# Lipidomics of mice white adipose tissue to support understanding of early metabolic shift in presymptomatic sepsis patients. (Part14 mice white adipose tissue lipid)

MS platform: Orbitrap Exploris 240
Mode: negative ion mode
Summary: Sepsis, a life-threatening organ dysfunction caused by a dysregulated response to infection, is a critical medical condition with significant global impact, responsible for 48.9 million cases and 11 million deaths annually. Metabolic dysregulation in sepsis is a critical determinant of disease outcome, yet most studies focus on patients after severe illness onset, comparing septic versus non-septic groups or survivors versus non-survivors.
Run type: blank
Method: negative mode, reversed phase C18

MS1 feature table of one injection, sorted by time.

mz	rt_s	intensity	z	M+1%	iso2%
221.850	364	2.9e4	-	-	-
774.808	364	2.6e4	-	-	-
304.903	364	2.4e4	-	-	-
460.876	364	2.4e4	-	-	-
712.774	364	2.4e4	-	-	-
514.893	365	3.4e4	-	-	-
211.949	365	2.6e4	-	-	-
229.882	365	2.4e4	-	-	-
278.828	366	3.5e4	-	-	-
452.844	366	2.7e4	-	-	-
447.923	366	2.5e4	-	-	-
448.099	366	2.3e4	-	-	-
222.028	366	2.2e4	-	-	-
389.891	367	2.8e4	-	-	-
212.946	367	2.4e4	-	-	-
308.936	367	2.6e4	-	-	-
589.833	367	2.5e4	-	-	-
326.946	367	2.4e4	-	-	-
560.819	367	2.3e4	-	-	-
644.788	368	3.6e4	-	-	-
384.875	368	2.9e4	-	-	-
492.898	369	3.1e4	-	-	-
204.940	369	3.1e4	-	-	-
836.778	369	2.3e4	-	-	-
388.874	369	4.7e4	-	-	-
588.820	369	2.5e4	-	-	-
491.830	369	2.4e4	-	-	-
276.896	369	2.2e4	-	-	-
992.052	371	4.9e4	1	77	-
227.796	371	4.2e4	-	-	-
262.857	371	3.3e4	-	-	-
443.831	371	2.6e4	-	-	-
313.078	371	4.5e4	-	-	-
211.831	371	4.5e4	-	-	-
390.873	371	3.3e4	-	-	-
450.844	371	3.0e4	-	-	-
612.769	371	2.5e4	-	-	-
324.881	371	2.2e4	-	-	-
977.134	372	5.3e4	-	-	-
976.133	372	4.9e4	-	-	-
622.857	372	2.7e4	-	-	-
273.881	372	2.2e4	-	-	-
608.193	373	3.7e4	-	-	-
500.142	373	2.3e4	-	-	-
241.758	373	2.2e4	-	-	-
291.884	373	3.6e4	-	-	-
213.870	373	3.2e4	-	-	-
619.225	373	2.4e4	-	-	-
635.759	374	2.9e4	-	-	-
204.957	374	3.0e4	-	-	-
457.879	374	2.8e4	-	-	-
648.791	374	2.4e4	-	-	-
617.226	375	2.7e4	-	-	-
520.832	375	2.5e4	-	-	-
492.830	376	2.6e4	-	-	-
628.807	376	2.5e4	-	-	-
603.809	376	2.5e4	-	-	-
222.811	376	3.8e4	-	-	-
309.174	376	2.7e4	-	-	-
206.966	376	2.7e4	-	-	-
686.772	376	2.6e4	-	-	-
706.757	376	2.5e4	-	-	-
331.979	376	2.4e4	-	-	-
280.905	377	2.5e4	-	-	-
687.775	378	3.8e4	-	-	-
479.800	378	2.3e4	-	-	-
207.830	378	2.3e4	-	-	-
525.866	378	2.2e4	-	-	-
564.830	379	2.5e4	-	-	-
299.919	379	2.5e4	-	-	-
405.864	379	2.3e4	-	-	-
281.854	379	2.3e4	-	-	-
201.822	380	2.6e4	-	-	-
774.808	380	2.4e4	-	-	-
379.936	380	3.2e4	-	-	-
588.820	382	2.8e4	-	-	-
356.910	382	2.3e4	-	-	-
500.141	382	2.2e4	-	-	-
722.795	384	3.0e4	-	-	-
277.821	384	3.0e4	-	-	-
238.858	384	2.5e4	-	-	-
222.028	384	2.2e4	-	-	-
660.825	384	2.5e4	-	-	-
212.911	386	4.7e4	-	-	-
227.796	386	2.6e4	-	-	-
551.800	386	3.7e4	-	-	-
644.787	386	3.0e4	-	-	-
281.854	386	2.9e4	-	-	-
576.803	388	3.3e4	-	-	-
589.833	388	2.8e4	-	-	-
272.959	388	2.8e4	-	-	-
637.766	388	2.4e4	-	-	-
280.905	388	2.4e4	-	-	-
304.940	388	2.3e4	-	-	-
248.887	388	2.2e4	-	-	-
251.787	388	2.4e4	-	-	-
680.757	388	2.2e4	-	-	-
460.876	389	2.8e4	-	-	-
361.889	389	2.5e4	-	-	-
544.184	389	2.5e4	-	-	-
